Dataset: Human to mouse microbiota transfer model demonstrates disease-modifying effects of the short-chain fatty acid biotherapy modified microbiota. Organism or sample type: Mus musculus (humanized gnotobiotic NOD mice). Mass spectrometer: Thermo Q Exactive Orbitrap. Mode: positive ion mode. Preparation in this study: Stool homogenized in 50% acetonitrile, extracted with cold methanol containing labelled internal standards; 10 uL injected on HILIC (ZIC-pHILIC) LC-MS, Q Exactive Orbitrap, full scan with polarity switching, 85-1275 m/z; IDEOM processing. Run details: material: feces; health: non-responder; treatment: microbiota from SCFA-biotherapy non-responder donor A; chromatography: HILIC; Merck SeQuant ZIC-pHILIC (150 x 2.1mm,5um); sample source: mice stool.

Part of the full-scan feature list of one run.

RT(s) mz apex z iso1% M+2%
304 333.1450 1.8e6 - - -
304 320.1621 1.7e6 - - -
304 375.1560 1.5e6 - - -
304 422.1827 1.5e6 - - -
304 395.3005 1.4e6 - - -
304 374.3262 1.3e6 - - -
304 397.2079 1.2e6 - - -
305 335.1605 3.4e6 - - -
305 296.1620 2.5e6 - - -
305 435.2239 2.1e6 - - -
305 318.1673 2.1e6 - - -
305 316.1187 1.4e6 - - -
305 450.2239 1.4e6 - - -
305 366.2033 1.3e6 - - -
305 375.1892 1.3e6 - - -
305 448.1607 1.1e6 - - -
306 242.1140 2.8e6 - - -
306 283.1289 2.5e6 - - -
306 257.1502 2.5e6 - - -
306 381.1176 1.7e6 - - -
306 345.1454 1.2e6 - - -
306 251.1393 1.1e6 - - -
307 432.1664 2.1e6 1 38 -
307 378.1744 1.4e6 - - -
307 288.1231 1.3e6 - - -
307 409.1658 1.3e6 - - -
307 468.1859 1.2e6 - - -
307 304.2486 1.2e6 - - -
308 450.1763 2.6e6 - - -
308 232.0974 2.5e6 - - -
308 380.1714 2.1e6 - - -
308 448.2202 1.7e6 - - -
308 335.1254 1.3e6 - - -
308 379.1021 1.3e6 - - -
309 435.1809 1.7e6 - - -
309 301.1403 1.4e6 - - -
309 247.1543 1.3e6 - - -
309 420.3122 1.3e6 - - -
309 391.1525 1.3e6 - - -
309 398.1444 1.2e6 - - -
309 392.1341 1.2e6 - - -
309 361.1761 1.1e6 - - -
310 254.1385 1.8e6 - - -
310 278.1966 1.7e6 - - -
310 300.1578 1.1e6 - - -
311 506.2796 3.2e6 - - -
311 406.1496 1.6e6 - - -
311 332.1501 1.5e6 - - -
311 232.1547 1.4e6 - - -
311 419.1827 1.3e6 - - -
311 443.3203 1.3e6 - - -
311 276.1809 1.3e6 - - -
311 373.1421 1.2e6 - - -
311 377.1709 5.6e6 - - -
311 312.1582 1.5e6 - - -
311 253.1434 1.3e6 - - -
311 356.2872 1.2e6 - - -
312 309.1580 2.2e6 - - -
312 434.1826 1.4e6 - - -
312 306.1916 1.2e6 - - -
312 447.1779 1.2e6 - - -
312 272.1611 1.1e6 - - -
312 404.1338 1.1e6 - - -
312 212.1283 1.1e6 - - -
312 291.1808 1.1e6 - - -
313 210.1129 4.2e6 - - -
313 224.1284 1.5e6 - - -
313 455.3525 1.5e6 - - -
313 421.2072 1.3e6 - - -
313 313.1400 1.1e6 - - -
314 365.1411 1.7e6 - - -
314 324.1077 1.4e6 - - -
314 312.1932 1.4e6 - - -
314 347.1255 1.2e6 - - -
314 497.3442 1.1e6 - - -
315 311.1602 5.1e6 - - -
315 369.1666 1.4e6 - - -
315 281.1140 1.1e6 - - -
316 329.1712 2.0e6 - - -
316 408.3116 1.5e6 - - -
316 259.1293 1.4e6 - - -
316 328.1749 1.2e6 - - -
316 373.1747 1.2e6 - - -
316 492.2357 1.1e6 - - -
316 220.0978 1.1e6 - - -
316 452.1921 1.1e6 - - -
317 269.1749 3.4e6 - - -
317 323.1603 3.0e6 - - -
317 283.1660 1.8e6 - - -
317 390.1548 1.7e6 - - -
317 359.1815 1.3e6 - - -
317 259.0749 1.3e6 - - -
317 299.1725 1.2e6 - - -
317 417.1683 1.2e6 - - -
317 396.1285 1.1e6 - - -
317 422.1448 1.1e6 - - -
318 324.1577 3.2e6 - - -
318 405.1668 1.4e6 - - -
318 658.1989 1.3e6 - - -
318 302.1598 1.2e6 - - -
319 353.1708 3.4e6 - - -
319 287.1608 1.7e6 - - -
319 276.1223 1.7e6 - - -
319 298.1644 1.5e6 - - -
319 273.1235 1.5e6 - - -
319 313.1397 1.4e6 - - -
319 404.1716 1.3e6 - - -
319 410.1816 1.2e6 - - -
320 217.1550 2.8e6 - - -
320 377.1918 2.1e6 - - -
320 367.1508 1.9e6 - - -
320 242.1390 1.4e6 - - -
320 257.1136 1.4e6 - - -
320 239.0748 1.4e6 - - -
320 278.1384 1.2e6 - - -
320 305.1499 1.2e6 - - -
320 330.1542 1.2e6 - - -
320 453.2343 1.1e6 - - -
320 357.1448 1.1e6 - - -
321 327.1548 2.7e6 - - -
321 271.1907 2.6e6 - - -
321 297.1810 2.4e6 - - -
321 223.1696 2.2e6 - - -
321 234.1340 1.4e6 - - -
321 303.1562 1.3e6 - - -
321 626.4532 1.1e6 - - -
322 295.1657 4.2e6 - - -
322 235.1696 3.1e6 - - -
322 301.1765 2.0e6 - - -
322 391.1514 1.3e6 - - -
322 323.1343 1.1e6 - - -
322 193.1228 2.9e6 - - -
322 483.3337 1.6e6 - - -
322 290.1019 1.4e6 - - -
322 288.2901 1.3e6 - - -
322 355.1510 1.3e6 - - -
322 271.1121 1.2e6 - - -
322 272.1490 1.1e6 - - -
322 280.1539 1.1e6 - - -
323 376.1389 1.9e6 - - -
323 300.2899 1.1e6 - - -
324 266.1247 1.1e6 - - -
324 362.1613 1.1e6 - - -
325 121.0649 3.3e6 - - -
325 344.1319 1.4e6 - - -
326 318.1336 1.2e6 - - -
327 253.1800 5.2e6 - - -
327 236.1132 1.2e6 - - -
327 100.0642 1.1e6 - - -
327 358.1485 1.1e6 - - -
327 828.5099 1.1e6 - - -
328 442.3766 4.5e6 - - -
328 246.1703 2.2e6 - - -
328 458.3715 2.1e6 - - -
328 459.3825 1.6e6 - - -
329 423.3625 2.6e6 - - -
330 440.3609 1.4e6 - - -
330 436.1601 1.3e6 - - -
330 471.3485 1.2e6 - - -
330 435.1806 1.1e6 - - -
332 180.1023 1.3e6 - - -
332 452.3210 1.2e6 - - -
332 316.1542 1.3e6 - - -
334 518.3482 1.3e6 - - -
335 558.4526 1.6e6 - - -
335 409.1651 1.2e6 - - -
335 422.1448 1.1e6 - - -
336 332.1498 1.2e6 - - -
336 203.0918 1.1e6 - - -
337 439.3575 4.1e6 - - -
337 473.3626 1.7e6 - - -
338 171.1131 2.1e6 - - -
338 424.3656 1.3e6 - - -
338 254.1836 1.3e6 - - -
339 126.0552 1.1e6 - - -
340 482.3298 3.3e6 - - -
340 385.2136 1.5e6 - - -
341 460.2540 1.1e6 - - -
341 329.1146 1.1e6 - - -
344 265.1551 1.4e6 - - -
344 479.2127 1.2e6 - - -
345 362.2539 1.3e6 - - -
346 344.1696 1.1e6 - - -
347 330.1547 1.4e6 - - -
348 350.1224 2.7e6 - - -
349 231.1706 4.9e6 - - -
349 378.1540 1.7e6 - - -
349 245.1386 1.1e6 - - -
349 260.0924 1.1e6 - - -
349 227.1391 1.1e6 - - -
350 298.1482 2.5e6 - - -
350 208.0973 2.4e6 - - -
350 498.3254 2.3e6 - - -
350 364.1876 1.4e6 - - -
350 436.1607 1.3e6 - - -
350 295.0814 1.2e6 - - -
351 319.1271 2.4e6 - - -
351 325.1550 1.8e6 - - -
351 310.1646 1.6e6 - - -
351 423.1807 1.4e6 - - -
